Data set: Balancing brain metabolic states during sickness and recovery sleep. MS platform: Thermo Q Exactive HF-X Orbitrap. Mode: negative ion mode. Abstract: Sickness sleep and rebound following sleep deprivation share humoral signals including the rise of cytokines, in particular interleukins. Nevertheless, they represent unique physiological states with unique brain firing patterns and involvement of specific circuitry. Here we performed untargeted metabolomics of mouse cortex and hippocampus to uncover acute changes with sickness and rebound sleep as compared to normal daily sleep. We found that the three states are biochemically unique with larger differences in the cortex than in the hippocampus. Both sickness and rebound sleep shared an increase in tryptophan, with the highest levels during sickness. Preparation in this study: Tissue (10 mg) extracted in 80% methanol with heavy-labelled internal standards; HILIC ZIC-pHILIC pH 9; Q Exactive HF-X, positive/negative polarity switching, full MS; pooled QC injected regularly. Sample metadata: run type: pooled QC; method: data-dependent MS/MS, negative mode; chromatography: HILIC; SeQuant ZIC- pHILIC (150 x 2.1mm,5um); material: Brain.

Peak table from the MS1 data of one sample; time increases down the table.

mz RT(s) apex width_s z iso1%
78.9589 57 5.6e5 23 - -
121.0293 58 4.8e6 5 - -
117.9285 58 1.2e6 13 - -
137.9404 58 8.0e5 30 - -
101.0606 59 5.0e6 7 - -
93.0344 59 4.9e6 12 - -
219.1752 59 3.7e6 17 - -
272.8830 59 5.7e5 30 - -
174.0406 60 2.9e6 4 - -
106.0409 61 2.7e6 4 - -
93.0344 64 4.7e6 4 - -
135.9449 64 1.8e6 31 - -
101.0606 65 5.0e6 17 - -
121.0293 65 4.9e6 19 - -
138.0195 65 4.0e6 34 - -
143.1075 65 3.9e6 45 - -
255.2328 65 3.3e6 13 - -
73.0294 65 2.9e6 17 - -
194.9056 65 2.0e6 29 - -
106.0409 66 2.9e6 5 1 6
89.0243 66 1.9e6 25 - -
87.0450 67 4.1e6 5 - -
93.0344 68 4.6e6 3 - -
83.0250 68 6.1e5 16 - -
109.0405 68 5.9e5 9 - -
93.0345 69 4.5e6 3 - -
117.9285 69 1.9e6 33 - -
216.8536 70 1.3e6 15 - -
112.0515 71 1.9e6 11 - -
93.0345 72 4.6e6 5 - -
865.5033 73 6.1e5 10 1 58
281.2483 73 4.0e6 3 - -
392.9765 74 6.8e6 9 1 10
87.0450 74 4.5e6 18 - -
473.2823 74 2.5e6 10 1 34
421.2264 74 1.2e6 8 1 19
353.2153 74 6.4e5 9 1 22
534.9843 75 4.0e6 9 1 13
442.9932 75 2.5e6 9 1 9
506.9892 75 2.3e6 10 1 13
89.0243 75 1.9e6 30 - -
412.9826 75 6.2e5 9 - -
834.5302 76 5.3e6 8 1 55
293.1793 76 4.9e6 9 1 15
333.2563 76 4.3e6 9 1 20
513.2749 76 1.8e6 9 1 26
106.0409 76 1.4e6 11 - -
309.1741 76 7.2e5 9 - -
788.5458 76 6.3e5 7 1 52
166.0541 77 6.1e6 28 - -
416.7608 77 1.6e6 8 2 46
885.5515 77 1.2e6 7 1 49
303.2207 77 9.4e5 8 - -
883.5347 77 7.5e5 7 1 43
786.5298 77 7.0e5 8 1 50
467.3138 77 5.9e5 7 - -
857.5194 77 5.8e5 7 1 49
279.1634 77 5.5e5 9 - -
331.2640 78 1.4e6 8 1 28
555.2727 78 9.7e5 8 1 33
267.2329 78 9.4e5 8 - -
309.2798 78 7.5e5 8 1 27
447.1342 78 7.0e5 12 - -
304.7757 78 6.7e5 8 - -
301.7016 78 6.4e5 8 - -
279.2328 79 5.6e6 8 1 17
93.0345 79 4.6e6 2 - -
253.2173 79 3.2e6 8 1 18
73.0294 79 3.0e6 25 - -
305.2480 79 2.1e6 8 1 29
75.8091 79 1.8e6 9 - -
75.8098 79 1.6e6 8 - -
509.2882 79 1.2e6 7 1 25
546.3201 79 5.5e5 8 1 43
115.0763 79 5.5e6 14 - -
270.2074 79 4.6e6 10 1 16
248.0799 79 1.6e6 8 2 28
269.2122 79 8.7e5 12 - -
329.2484 79 6.5e5 8 - -
227.2016 80 6.9e6 8 1 16
149.0093 80 4.8e6 3 - -
240.0591 80 3.9e6 3 - -
167.0374 80 2.2e6 3 - -
241.2172 80 1.8e6 15 1 18
299.2588 80 1.5e6 23 - -
303.2433 80 1.3e6 8 - -
293.1756 80 7.2e5 4 - -
303.2772 80 6.3e5 9 - -
224.0278 81 6.7e6 3 - -
199.1702 81 5.9e6 10 1 12
93.0344 81 4.4e6 7 - -
93.0012 81 3.9e6 3 - -
138.0195 81 3.9e6 18 - -
746.5139 81 2.1e6 7 1 47
277.1806 81 2.1e6 9 1 19
762.5086 81 2.0e6 7 1 42
790.5403 81 1.9e6 8 1 43
766.5403 81 1.6e6 7 1 61
213.1859 81 9.0e5 9 - -
764.5252 81 8.8e5 6 1 44
748.5293 81 8.5e5 7 1 41
750.5456 81 8.1e5 8 1 29
255.2260 81 7.9e5 11 - -
271.2278 81 7.1e5 15 - -
726.5444 81 6.1e5 6 1 51
788.5245 81 5.8e5 7 1 49
774.5457 82 9.5e5 8 1 51
772.5295 82 9.3e5 7 1 58
301.2170 82 7.7e5 11 - -
347.2099 83 3.3e6 7 1 11
738.5083 83 6.6e5 7 - -
223.0215 83 5.4e5 4 - -
92.0216 84 1.2e6 15 - -
101.0607 84 4.9e6 4 - -
171.1389 84 3.8e6 22 - -
174.0406 84 2.9e6 48 - -
697.2917 84 2.7e6 9 1 34
298.0465 84 2.3e6 11 - -
151.0062 84 1.4e6 9 - -
711.4233 84 1.4e6 8 1 36
74.9907 84 1.1e6 7 - -
241.0389 84 8.5e5 10 - -
91.9570 84 6.3e5 15 - -
93.0012 85 5.9e6 10 - -
283.2241 85 2.8e6 4 1 29
150.0090 85 2.2e6 11 - -
312.0981 85 1.7e6 11 - -
347.7117 85 1.5e6 8 - -
167.0200 85 1.1e6 15 - -
447.0639 85 1.1e6 9 - -
316.0743 85 9.7e5 7 - -
339.3266 85 9.5e5 10 - -
76.9700 85 7.9e5 28 - -
150.0127 85 7.6e5 7 - -
867.5595 85 5.8e5 15 - -
299.0262 86 2.6e6 17 - -
165.0585 86 7.5e5 11 - -
283.2568 87 5.7e6 9 1 20
311.2954 87 3.1e6 16 1 24
242.0560 87 1.3e6 12 - -
371.0658 87 1.1e6 12 - -
165.0233 87 9.6e5 10 - -
165.0370 87 8.2e5 6 - -
403.3063 87 7.8e5 14 - -
297.2799 87 6.1e5 15 - -
255.2265 88 1.1e6 9 - -
143.1076 88 7.0e6 6 1 11
70.8175 88 6.2e6 11 - -
449.3036 88 5.7e6 15 1 26
297.2432 88 3.3e6 14 1 21
71.0683 88 1.3e6 15 - -
843.5596 88 6.9e5 20 - -
70.8169 89 6.3e6 3 - -
357.3009 89 6.3e6 16 1 28
93.0345 89 4.0e6 6 - -
820.5722 89 3.6e6 22 - -
71.0677 89 1.3e6 18 - -
233.1546 89 9.1e5 21 - -
868.5709 89 6.1e5 19 - -
619.2891 89 5.6e5 10 - -
373.2593 89 5.5e5 16 - -
296.2593 90 3.4e6 15 1 21
284.6567 90 2.5e6 4 - -
281.8816 90 2.5e6 9 - -
280.1271 90 1.3e6 15 - -
70.5709 90 1.1e6 19 - -
866.5561 90 9.8e5 15 - -
568.2681 90 8.7e5 13 1 36
822.5779 90 7.1e5 16 - -
285.6673 90 6.1e5 10 - -
256.4237 90 5.8e5 10 - -
186.1135 90 5.6e5 8 - -
282.8778 90 5.6e5 7 - -
723.5958 90 5.5e5 10 1 54
133.0658 91 3.8e6 7 1 11
269.2485 91 3.7e6 15 1 18
373.0450 91 2.1e6 13 1 27
85.0294 91 2.0e6 80 - -
97.0294 91 1.2e6 13 - -
219.1026 91 1.0e6 13 - -
284.2580 91 1.0e6 13 - -
70.5716 91 1.0e6 18 - -
285.2220 91 6.6e5 12 - -
93.0188 91 6.3e5 5 - -
70.8170 91 6.1e6 19 - -
283.2524 91 2.5e6 15 - -
842.5562 91 1.7e6 20 - -
189.0920 91 8.0e5 12 - -
74.9907 91 8.0e5 5 - -
255.2673 91 7.9e5 18 - -
285.1260 91 7.9e5 11 - -
255.2023 91 6.2e5 5 - -
300.0258 91 6.2e5 14 - -
413.1968 92 6.6e6 15 1 31
182.9640 92 4.6e6 4 - -
106.0410 92 3.5e6 6 - -
283.3037 92 3.3e6 7 1 20
205.1596 92 3.1e6 14 1 14
145.0505 92 1.0e6 15 - -
255.2648 92 8.7e5 16 - -
